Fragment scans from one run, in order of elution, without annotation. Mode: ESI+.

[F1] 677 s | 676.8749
       m/z  Abundance
   200.955       33.0
   226.948       86.7
   265.960       20.3
   270.976       40.0
   336.927      100.0
   362.927       23.5
   404.914       53.7
   406.954       34.3
   472.904       50.5
   474.938       48.6

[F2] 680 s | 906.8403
       m/z  Abundance
   158.968       17.3
   226.952       75.4
   294.935       15.6
   362.926       52.5
   363.931       10.3
   419.302        9.5
   430.912      100.0
   498.907       32.0
   566.884       27.3
   567.904       10.3

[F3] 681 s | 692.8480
       m/z  Abundance
    90.981       12.9
   158.968       17.2
   216.926       36.0
   226.953      100.0
   227.956       18.2
   352.906       17.6
   362.927       23.9
   366.919       14.6
   404.913       18.6
   424.129       13.6

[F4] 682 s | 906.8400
       m/z  Abundance
   226.953       68.3
   261.146        9.8
   362.923       43.3
   398.240       11.5
   430.914      100.0
   498.897       51.8
   499.901       14.6
   566.890       30.6
   567.877       10.5
   634.873       14.3

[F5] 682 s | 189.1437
       m/z  Abundance
   120.085       15.8
   129.069       16.8
   133.088       16.8
   134.003       13.9
   134.098      100.0
   146.055       20.6
   149.123       54.5
   160.111       37.4
   174.110       14.8
   187.129       15.5

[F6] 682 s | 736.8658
       m/z  Abundance
   158.964       27.5
   226.953      100.0
   291.187       20.1
   294.942       27.8
   362.930       28.8
   382.302       20.8
   410.877       21.4
   430.916       24.6
   465.885       20.8
   733.558       21.4

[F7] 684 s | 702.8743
       m/z  Abundance
   158.964       10.8
   190.919        3.2
   226.953      100.0
   227.958        6.4
   294.939       18.2
   296.945        3.2
   362.926       19.3
   430.917       10.0
   498.897        4.1
   633.529        3.1

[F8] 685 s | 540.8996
       m/z  Abundance
   129.992       17.7
   130.992       12.2
   135.007       39.3
   158.968       20.5
   197.976       13.0
   200.952      100.0
   226.954       24.5
   245.990       14.5
   265.964       15.5
   270.980       14.2

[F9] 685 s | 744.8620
       m/z  Abundance
   132.987       19.8
   200.957       68.4
   226.953      100.0
   264.935       19.5
   270.984       51.2
   336.928       81.1
   404.920       31.3
   430.913       22.1
   498.997       21.3
   709.374       20.4

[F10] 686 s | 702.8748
       m/z  Abundance
   158.966       11.7
   226.952      100.0
   227.177        4.4
   228.965        5.4
   294.940       10.9
   362.924       20.4
   406.957        5.7
   430.919       12.8
   447.909        5.6
   608.872        3.7

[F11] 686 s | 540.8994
       m/z  Abundance
   129.988       11.2
   135.004       37.9
   158.964       13.6
   200.953      100.0
   226.954       16.9
   230.933       12.6
   264.271       11.6
   295.157       11.4
   333.089       10.0
   537.624       10.6

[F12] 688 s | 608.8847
       m/z  Abundance
   135.004       21.3
   158.965       20.7
   200.953      100.0
   201.240       12.2
   221.973       14.0
   226.950       21.1
   265.963       19.9
   270.980       33.5
   276.933       12.8
   456.844       12.6

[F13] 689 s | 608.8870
       m/z  Abundance
   135.006       32.1
   158.967       25.0
   200.954      100.0
   226.953       25.4
   253.047       11.3
   265.960       25.0
   270.980       27.3
   330.237       11.0
   336.930       65.8
   606.397       11.9

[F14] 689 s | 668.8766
       m/z  Abundance
   158.966       39.2
   226.955      100.0
   247.156       21.5
   362.927       25.7
   430.907       41.0
   430.938       27.4
   472.905       23.9
   643.596       20.1
   665.565       36.6
   666.573       40.4

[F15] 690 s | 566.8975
       m/z  Abundance
   141.166        3.5
   158.966       52.2
   226.953      100.0
   227.954       16.0
   229.957        4.7
   242.922        4.1
   294.945        5.1
   329.149        3.5
   362.933        8.1
   450.824        3.5

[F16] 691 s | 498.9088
       m/z  Abundance
    90.979        7.4
   158.966      100.0
   159.970        9.6
   223.086        5.0
   226.953       52.8
   230.924        7.2
   397.319        4.9
   495.565        9.0
   496.575       21.6
   497.313        6.3

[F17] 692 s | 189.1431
       m/z  Abundance
   120.083       18.9
   134.098      100.0
   144.083       17.9
   147.096       20.3
   148.114       17.9
   149.121       35.1
   150.117       18.6
   157.089       19.6
   172.119       21.3
   174.128       33.7

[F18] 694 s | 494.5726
       m/z  Abundance
   158.967       54.0
   216.937       45.2
   226.948       44.4
   240.267       44.4
   242.285       63.5
   270.315      100.0
   304.894       45.2
   305.207       48.4
   490.487       45.2
   492.263       39.7

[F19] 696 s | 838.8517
       m/z  Abundance
   158.965       28.0
   226.952       83.6
   294.938       45.0
   362.925       67.3
   363.931       11.5
   430.916      100.0
   431.914       15.9
   498.900       27.0
   566.891       18.0
   634.875       14.7

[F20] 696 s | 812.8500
       m/z  Abundance
   150.128       72.5
   226.952      100.0
   404.920       32.0
   430.917       27.5
   472.891       43.0
   474.938       35.6
   498.892       25.9
   540.874       26.9
   608.866       49.5
   634.868       32.4

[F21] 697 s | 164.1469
       m/z  Abundance
    94.080        9.9
   106.069        9.6
   119.075        8.5
   120.084       20.4
   134.099       71.5
   135.105      100.0
   136.105        7.9
   149.122       34.0
   150.117       14.9
   164.144        9.6

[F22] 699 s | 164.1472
       m/z  Abundance
    94.065       26.7
   106.064       24.4
   118.967       11.8
   120.082       24.6
   134.097       75.3
   135.106      100.0
   136.108       22.6
   148.115       25.0
   149.123       25.2
   164.149       29.3

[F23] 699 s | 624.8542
       m/z  Abundance
   216.924       81.2
   218.917       19.2
   226.952      100.0
   230.933       19.9
   280.998       20.5
   282.956       21.5
   310.925       20.5
   336.920       29.3
   346.133       20.2
   555.446       22.6

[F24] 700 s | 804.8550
       m/z  Abundance
   226.951      100.0
   228.960       34.8
   294.934       19.7
   336.932       21.4
   362.932       21.7
   430.914       29.1
   439.876       22.4
   498.907       31.8
   734.864       29.4
   770.849       22.1

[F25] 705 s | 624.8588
       m/z  Abundance
    90.977       19.6
   135.002       28.3
   158.964       21.4
   200.958       36.5
   216.924      100.0
   226.951       65.7
   238.927       22.0
   263.133       20.2
   336.922       25.0
   339.277       19.9

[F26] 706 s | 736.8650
       m/z  Abundance
   226.950      100.0
   228.953       25.1
   270.978       29.5
   362.922       33.0
   394.887       38.1
   430.915       43.2
   498.901       25.7
   530.880       23.5
   666.572       28.2
   703.435       18.7

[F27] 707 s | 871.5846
       m/z  Abundance
   136.121       20.0
   226.951      100.0
   294.941       20.3
   353.077       22.1
   362.929       23.4
   430.918       54.2
   498.894       22.8
   498.909       22.4
   500.914       20.3
   871.577       51.7

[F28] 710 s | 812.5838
       m/z  Abundance
   135.107        6.0
   150.129      100.0
   151.132       12.2
   226.950       11.2
   265.961        3.5
   336.929        3.4
   362.923        4.2
   406.952        2.9
   472.905        3.8
   474.935        3.7

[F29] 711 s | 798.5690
       m/z  Abundance
   133.076        6.6
   136.114      100.0
   137.116       22.6
   158.963       10.6
   226.952       19.8
   265.969        6.5
   353.054        7.6
   464.927        7.2
   548.857        6.7
   739.698        8.1

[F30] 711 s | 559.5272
       m/z  Abundance
   132.991       51.9
   150.976       60.8
   200.951       77.5
   209.078       54.9
   216.925       65.7
   218.921      100.0
   226.953       54.9
   227.951       51.9
   366.903       56.8
   371.166       53.9

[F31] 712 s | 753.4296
       m/z  Abundance
   135.004       15.5
   141.971       14.9
   226.953       34.2
   379.916       15.5
   434.919       17.3
   584.882       15.1
   685.436      100.0
   686.438       47.8
   688.456       16.7
   711.397       19.4

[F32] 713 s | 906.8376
       m/z  Abundance
   226.952       60.2
   362.929       92.2
   430.915      100.0
   431.961       14.3
   498.906       64.6
   499.918       29.6
   521.236       15.3
   566.894       24.8
   685.467       19.9
   702.868       15.8

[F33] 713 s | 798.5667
       m/z  Abundance
   136.015        5.2
   136.114      100.0
   137.116       19.2
   158.967        6.1
   184.075        7.3
   226.954       13.8
   430.939        6.0
   566.894        5.0
   685.422        5.6
   686.435        8.3

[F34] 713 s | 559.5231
       m/z  Abundance
    90.981       13.7
   152.981       14.2
   158.965       28.4
   216.924       16.6
   226.953       41.7
   354.886       15.2
   357.157       14.7
   366.898       14.7
   506.838       14.0
   559.517      100.0

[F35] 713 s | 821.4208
       m/z  Abundance
   150.124       21.2
   158.148       20.2
   158.966       21.5
   226.952       70.0
   227.000       26.6
   430.900       20.2
   466.229       19.9
   566.896       18.9
   685.432      100.0
   686.441       66.0

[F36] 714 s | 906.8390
       m/z  Abundance
   158.967       31.0
   226.954      100.0
   362.042       16.7
   362.930       91.1
   363.926       19.0
   430.917       98.8
   431.910       25.1
   498.903       66.5
   566.895       33.7
   770.873       18.5

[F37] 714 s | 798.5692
       m/z  Abundance
   135.003        6.8
   136.114      100.0
   136.135        9.0
   137.113       18.3
   154.083        5.2
   184.076        6.2
   226.951       13.4
   422.893        5.7
   685.423        5.3
   685.465        6.1

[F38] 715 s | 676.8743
       m/z  Abundance
   130.995       20.0
   158.962       29.7
   200.954      100.0
   226.954       61.7
   265.963       26.7
   270.981       36.4
   336.927       50.8
   404.924       27.5
   405.001       19.4
   406.959       19.4

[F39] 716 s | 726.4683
       m/z  Abundance
   158.965        5.4
   226.953       15.5
   437.190        4.7
   570.843        3.7
   668.712        5.4
   685.437      100.0
   685.522        5.9
   686.437       60.4
   687.441        4.9
   688.437        6.0

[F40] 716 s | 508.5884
       m/z  Abundance
   158.973       13.4
   192.084       14.5
   197.973       15.4
   226.957       15.6
   234.918       12.3
   249.178       13.7
   287.150       12.6
   371.177       13.1
   380.212       15.1
   508.582      100.0

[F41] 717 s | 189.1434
       m/z  Abundance
   107.087       17.8
   118.068       18.8
   132.070       20.2
   134.098      100.0
   135.102       20.9
   145.090       41.8
   148.114       19.9
   149.122       63.0
   150.121       29.8
   160.099       22.6

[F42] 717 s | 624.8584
       m/z  Abundance
   158.960       35.1
   200.957       32.0
   216.924       30.1
   226.952      100.0
   294.938       17.4
   295.951       21.6
   352.902       16.0
   354.889       23.6
   413.272       16.9
   621.305       17.7

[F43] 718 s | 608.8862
       m/z  Abundance
   200.954       79.8
   226.950       35.3
   265.965       48.3
   270.978       71.6
   336.927      100.0
   362.930       32.5
   404.915       34.8
   472.909       36.1
   606.880       18.9
   607.377       17.4

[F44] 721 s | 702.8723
       m/z  Abundance
   135.009        3.2
   158.966       13.4
   226.952      100.0
   227.962        4.2
   294.938        6.0
   362.928       24.7
   404.904        3.9
   430.914        7.6
   456.040        2.8
   566.864        2.8

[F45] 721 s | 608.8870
       m/z  Abundance
   135.004       36.5
   158.967       15.1
   200.953      100.0
   226.951       34.6
   269.992       18.4
   270.977       25.9
   336.927       19.2
   378.920       11.0
   389.103       10.4
   607.375       12.1

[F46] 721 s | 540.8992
       m/z  Abundance
    90.977       13.4
    96.923       14.1
   135.006       37.5
   158.964       15.3
   200.953      100.0
   218.123       19.0
   226.952       29.8
   270.976       23.7
   336.950       14.3
   434.905       14.1

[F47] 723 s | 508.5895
       m/z  Abundance
   134.999       64.4
   172.034       87.7
   226.950       69.9
   244.985      100.0
   270.309       64.4
   447.233       63.0
   488.369       61.7
   505.325       75.4
   506.330       75.4
   506.522       67.1

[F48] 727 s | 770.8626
       m/z  Abundance
   158.966        9.3
   226.952      100.0
   227.955        8.7
   228.953        5.3
   294.941       13.8
   336.928        5.8
   362.928       46.7
   363.934        6.7
   430.912       48.4
   566.909        5.8

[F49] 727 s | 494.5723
       m/z  Abundance
   158.966       61.1
   174.952       39.5
   181.097       39.5
   226.950      100.0
   239.081       42.4
   261.892       40.3
   270.318       46.0
   311.926       40.3
   375.164       40.3
   468.237       46.7

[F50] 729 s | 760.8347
       m/z  Abundance
    48.042       18.7
   158.964       19.0
   216.924       30.0
   226.954      100.0
   337.933       18.4
   352.899       34.0
   362.933       27.2
   420.892       26.6
   422.881       16.7
   430.910       17.6

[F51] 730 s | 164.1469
       m/z  Abundance
   106.067        7.9
   107.076        9.7
   119.072       24.7
   120.084       24.7
   134.098       81.7
   135.069        9.7
   135.105      100.0
   147.098       14.1
   148.112       32.1
   149.122       30.1

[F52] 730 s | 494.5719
       m/z  Abundance
   135.007        7.7
   156.946        8.4
   158.965        8.7
   216.923        6.9
   271.886        6.3
   357.152       11.9
   359.251        6.5
   422.004        9.0
   492.323        7.2
   494.568      100.0

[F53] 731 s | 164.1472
       m/z  Abundance
    99.988       17.2
   120.082       34.6
   121.089       18.2
   133.076       17.4
   134.098      100.0
   135.107       91.2
   136.110       23.7
   148.113       43.5
   149.122       60.7
   164.146       34.6

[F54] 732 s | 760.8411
       m/z  Abundance
   158.964       31.6
   226.954      100.0
   270.978       32.5
   351.046       18.0
   352.904       20.7
   354.899       18.3
   362.931       31.3
   430.915       19.2
   493.120       18.0
   528.340       18.6

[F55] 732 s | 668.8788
       m/z  Abundance
   226.952      100.0
   294.937       27.6
   332.258       19.5
   362.930       54.9
   362.992       20.7
   430.913       26.1
   498.900       24.6
   665.566       21.3
   665.599       25.2
   666.560       29.1

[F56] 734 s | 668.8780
       m/z  Abundance
   158.959       21.0
   226.952      100.0
   294.937       31.0
   362.927       29.3
   430.918       42.3
   498.898       31.0
   634.863       21.6
   639.362       24.5
   665.567       59.4
   666.569       31.0

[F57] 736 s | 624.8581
       m/z  Abundance
   158.964       23.3
   189.141       18.6
   200.951       20.5
   216.923       41.3
   218.919       21.3
   226.952      100.0
   270.974       16.9
   363.929       18.6
   367.922       16.6
   570.263       16.3

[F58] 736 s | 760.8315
       m/z  Abundance
   158.967       26.5
   216.928       85.2
   226.953      100.0
   336.924       24.1
   337.875       19.6
   352.899       68.8
   362.930       42.6
   420.881       34.4
   421.897       20.3
   424.145       20.3

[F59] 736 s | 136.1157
       m/z  Abundance
   103.062        5.9
   106.066       22.4
   108.081        6.4
   115.055        8.5
   119.073       10.0
   120.081       70.6
   121.090      100.0
   122.093       16.4
   134.098       23.6
   136.113       37.7

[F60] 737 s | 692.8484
       m/z  Abundance
   158.967       32.3
   200.954       40.0
   214.963       25.3
   216.923       29.3
   226.954      100.0
   311.297       32.7
   352.893       28.7
   422.885       37.0
   434.894       22.0
   570.856       23.7

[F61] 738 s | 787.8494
       m/z  Abundance
   158.965       39.5
   226.953      100.0
   243.942       30.7
   270.978       37.5
   362.925       45.9
   378.913       36.6
   380.954       31.4
   430.906       32.7
   446.906       27.2
   448.935       22.0

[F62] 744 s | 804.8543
       m/z  Abundance
   158.973       16.2
   226.955      100.0
   295.940       15.7
   404.908       18.4
   430.918       20.8
   498.901       18.1
   515.892       25.1
   667.091       15.9
   669.200       17.8
   730.849       16.5

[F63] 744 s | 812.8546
       m/z  Abundance
   150.129      100.0
   158.966       23.3
   294.945       20.3
   404.914       40.1
   430.912       27.6
   472.889       28.7
   474.940       25.8
   540.884       32.5
   542.924       26.6
   605.921       19.2

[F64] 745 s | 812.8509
       m/z  Abundance
   150.127       89.3
   151.134       21.4
   226.954      100.0
   404.915       32.0
   406.952       24.0
   447.883       20.7
   472.900       30.7
   474.944       24.9
   540.888       37.9
   605.893       23.0

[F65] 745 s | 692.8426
       m/z  Abundance
   158.962       30.5
   200.958       28.0
   216.925       24.9
   218.923       22.6
   226.952      100.0
   265.964       24.6
   270.972       18.6
   283.251       20.9
   418.890       17.8
   420.890       23.7

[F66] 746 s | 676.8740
       m/z  Abundance
   103.016       18.7
   158.966       33.7
   200.953       86.5
   226.951      100.0
   265.963       32.8
   270.974       55.5
   294.945       21.5
   336.929       56.7
   378.918       18.7
   606.909       21.8

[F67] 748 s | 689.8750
       m/z  Abundance
   158.966       33.2
   226.950      100.0
   228.956       18.8
   284.914       21.9
   352.888       17.9
   362.928       36.1
   420.877       41.4
   430.916       28.2
   472.903       25.1
   608.874       23.2

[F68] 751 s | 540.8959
       m/z  Abundance
   129.990       16.3
   134.019       14.7
   135.005       39.4
   158.965       15.1
   164.135       15.1
   176.036       14.9
   200.953      100.0
   292.962       15.9
   294.941       16.6
   539.285       14.9

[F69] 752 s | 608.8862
       m/z  Abundance
   135.004       15.6
   158.967       18.0
   200.951      100.0
   218.921        9.2
   226.950       48.0
   265.958       13.8
   268.945       14.6
   270.978       12.3
   336.927       24.9
   606.407       10.7

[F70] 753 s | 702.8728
       m/z  Abundance
   226.952      100.0
   227.948        6.5
   227.968        7.8
   294.940       13.5
   296.948        8.7
   362.928       91.9
   363.931        9.0
   430.912       90.5
   498.901       20.3
   566.890        7.5

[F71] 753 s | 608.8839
       m/z  Abundance
   158.964       18.1
   197.976       11.5
   200.953      100.0
   226.952       47.1
   265.960       21.2
   268.964       16.9
   270.977       30.8
   336.929       32.0
   434.852       14.4
   607.362       10.6

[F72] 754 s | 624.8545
       m/z  Abundance
   158.968       15.8
   200.953       15.3
   216.923       23.1
   226.953      100.0
   270.978       22.5
   336.924       26.7
   354.889       25.8
   404.920       19.7
   491.971       14.2
   621.915       15.3

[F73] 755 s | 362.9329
       m/z  Abundance
    90.977       27.6
    91.981       19.6
   149.119       19.6
   158.965      100.0
   201.026       24.8
   226.955       20.4
   270.134       28.8
   275.201       21.6
   293.144       26.0
   361.262       21.2

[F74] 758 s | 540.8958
       m/z  Abundance
   135.005       21.6
   158.965       36.1
   200.952      100.0
   226.952       38.1
   267.003       16.9
   270.978       30.7
   336.929       28.1
   404.912       22.3
   497.305       14.9
   538.586       14.0

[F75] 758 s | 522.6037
       m/z  Abundance
   135.013        8.2
   158.974        7.3
   205.922        8.6
   226.952       10.7
   270.323        8.9
   336.914        6.7
   346.178        7.9
   490.313        7.1
   520.573        8.2
   522.598      100.0

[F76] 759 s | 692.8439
       m/z  Abundance
   158.970       32.6
   200.953       29.3
   216.925       27.4
   226.952      100.0
   327.169       19.5
   336.929       25.1
   352.899       31.9
   362.933       20.8
   386.280       19.2
   420.885       31.3

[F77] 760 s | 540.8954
       m/z  Abundance
   135.004       46.5
   158.969       18.8
   185.109       18.5
   197.077       19.5
   197.981       19.5
   200.953      100.0
   202.964       17.0
   226.952       58.6
   325.110       16.7
   405.950       16.7

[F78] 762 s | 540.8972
       m/z  Abundance
   129.986       17.9
   135.006       68.1
   186.091       19.9
   197.970       17.9
   200.954      100.0
   201.184       16.6
   221.967       18.9
   256.264       16.9
   270.979       28.7
   471.024       23.8

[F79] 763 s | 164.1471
       m/z  Abundance
   120.080       16.3
   121.092       15.5
   133.078       11.6
   134.097       54.2
   135.107      100.0
   136.112       25.2
   148.116       17.6
   149.123       25.7
   150.126       12.2
   164.145       13.3

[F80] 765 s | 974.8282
       m/z  Abundance
   158.966       20.9
   226.954       52.0
   362.925       33.0
   430.916      100.0
   498.906       44.0
   500.911       13.3
   566.889       47.1
   567.907       21.6
   634.872       22.8
   702.866       37.0

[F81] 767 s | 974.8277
       m/z  Abundance
   226.953       91.4
   362.931       20.9
   430.914      100.0
   431.920       17.8
   498.904       28.5
   499.902       24.9
   566.889       65.7
   567.892       17.0
   634.878       39.0
   702.862       29.3

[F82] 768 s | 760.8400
       m/z  Abundance
   200.951       47.4
   226.954      100.0
   349.161       20.2
   352.904       19.6
   397.240       19.6
   420.881       36.4
   430.915       41.6
   472.909       31.2
   544.856       20.8
   608.897       19.6

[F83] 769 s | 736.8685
       m/z  Abundance
   158.965       20.9
   226.952      100.0
   228.957       15.5
   305.201       15.7
   362.930       48.2
   381.295       17.4
   394.885       14.5
   430.919       56.5
   498.891       21.9
   566.906       24.8

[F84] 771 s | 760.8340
       m/z  Abundance
   200.955       34.2
   216.922       28.8
   218.915       23.0
   226.952      100.0
   336.922       52.5
   362.928       35.6
   420.885       33.6
   421.913       21.0
   430.919       31.5
   693.465       21.4

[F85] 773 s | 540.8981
       m/z  Abundance
   129.988       13.8
   135.004       51.4
   158.968       12.3
   197.976       10.6
   198.955       11.0
   200.952      100.0
   226.946       15.1
   270.982       10.4
   298.917       10.2
   343.939       12.1

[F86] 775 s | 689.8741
       m/z  Abundance
   226.951      100.0
   265.959       34.2
   265.965       30.5
   352.899       28.5
   362.933       43.2
   448.499       28.5
   472.900       25.4
   488.890       23.2
   608.877       33.1
   686.446       27.7

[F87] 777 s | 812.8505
       m/z  Abundance
   150.129      100.0
   151.133       28.7
   226.953       66.0
   430.914       22.0
   469.934       31.0
   472.900       21.1
   474.949       23.1
   540.892       36.6
   542.930       35.4
   608.867       22.0

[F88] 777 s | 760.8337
       m/z  Abundance
   158.961       32.3
   216.922       29.8
   218.921       31.1
   226.952      100.0
   284.918       18.3
   294.940       27.3
   336.924       30.4
   352.897       37.0
   420.876       24.5
   502.883       19.3

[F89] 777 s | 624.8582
       m/z  Abundance
   129.988       18.7
   135.005       33.6
   158.964       81.6
   200.951       30.1
   216.925       43.5
   218.921       16.8
   226.952      100.0
   266.970       16.3
   282.893       22.7
   354.888       16.5

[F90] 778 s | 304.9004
       m/z  Abundance
    92.064       51.9
   133.023       35.9
   174.127       41.5
   183.157       33.9
   190.875       55.7
   205.120       41.5
   212.240      100.0
   240.160       49.1
   266.096       33.9
   303.163       41.5

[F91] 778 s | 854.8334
       m/z  Abundance
   158.965       31.0
   226.955      100.0
   243.928       21.9
   513.933       25.2
   583.874       27.7
   650.869       51.6
   702.871       21.3
   718.869       28.1
   719.834       26.4
   788.561       23.9

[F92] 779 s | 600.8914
       m/z  Abundance
   158.964       24.9
   200.948       31.2
   226.952      100.0
   228.959       14.9
   258.917       18.0
   294.945       23.5
   362.923       33.2
   363.920       19.1
   387.243       19.6
   430.922       22.7

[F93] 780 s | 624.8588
       m/z  Abundance
   158.963       24.0
   200.953       33.9
   216.928       40.0
   226.953      100.0
   252.139       17.6
   270.977       18.2
   336.928       24.0
   341.366       18.7
   352.903       17.4
   354.906       18.4

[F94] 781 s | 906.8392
       m/z  Abundance
   158.963       27.5
   226.950       52.0
   362.929       80.4
   430.916      100.0
   498.903       54.4
   499.905       11.0
   566.891       36.3
   634.873       19.6
   702.859       14.6
   771.857       12.3

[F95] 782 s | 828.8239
       m/z  Abundance
   158.966       29.0
   216.923       30.7
   226.952      100.0
   294.935       24.8
   354.897       26.6
   362.936       62.7
   404.921       27.6
   420.883       35.9
   430.922       34.8
   540.893       25.9

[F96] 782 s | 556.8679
       m/z  Abundance
    90.983       16.0
   158.966       38.3
   200.868       20.7
   200.954       33.6
   216.923       40.2
   226.952      100.0
   227.957       19.7
   278.898       16.8
   377.861       17.1
   525.352       14.2

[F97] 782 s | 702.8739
       m/z  Abundance
   158.966       13.2
   200.955        3.2
   226.953      100.0
   227.955        7.4
   228.964        3.7
   294.941       12.0
   362.928       29.8
   363.928        3.9
   430.915       12.4
   498.901        3.5

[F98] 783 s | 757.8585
       m/z  Abundance
   158.969       36.1
   226.954      100.0
   235.178       19.0
   263.266       19.3
   270.981       20.3
   488.873       29.4
   540.892       28.5
   542.930       19.0
   620.219       21.2
   716.832       21.5

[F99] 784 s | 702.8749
       m/z  Abundance
   158.964       13.0
   226.952      100.0
   227.956       10.4
   228.955        3.8
   294.937       11.2
   362.927       27.7
   364.934        3.2
   430.916       12.3
   498.901        2.3
   502.873        2.6

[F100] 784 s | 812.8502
       m/z  Abundance
   158.964       40.5
   184.073       39.0
   200.955       41.7
   226.953       85.8
   270.973       26.5
   336.927      100.0
   404.919       72.8
   430.913       28.7
   498.907       26.5
   540.891       23.4

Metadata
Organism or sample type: Acropora yongei
MS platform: maXis
Method: C18 UPLC, positive ESI, maXis Q-TOF
Material: coral tissue extract
Extract: 70% methanol
Dataset: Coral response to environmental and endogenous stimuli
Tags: coral, bleaching, growth, ontogeny
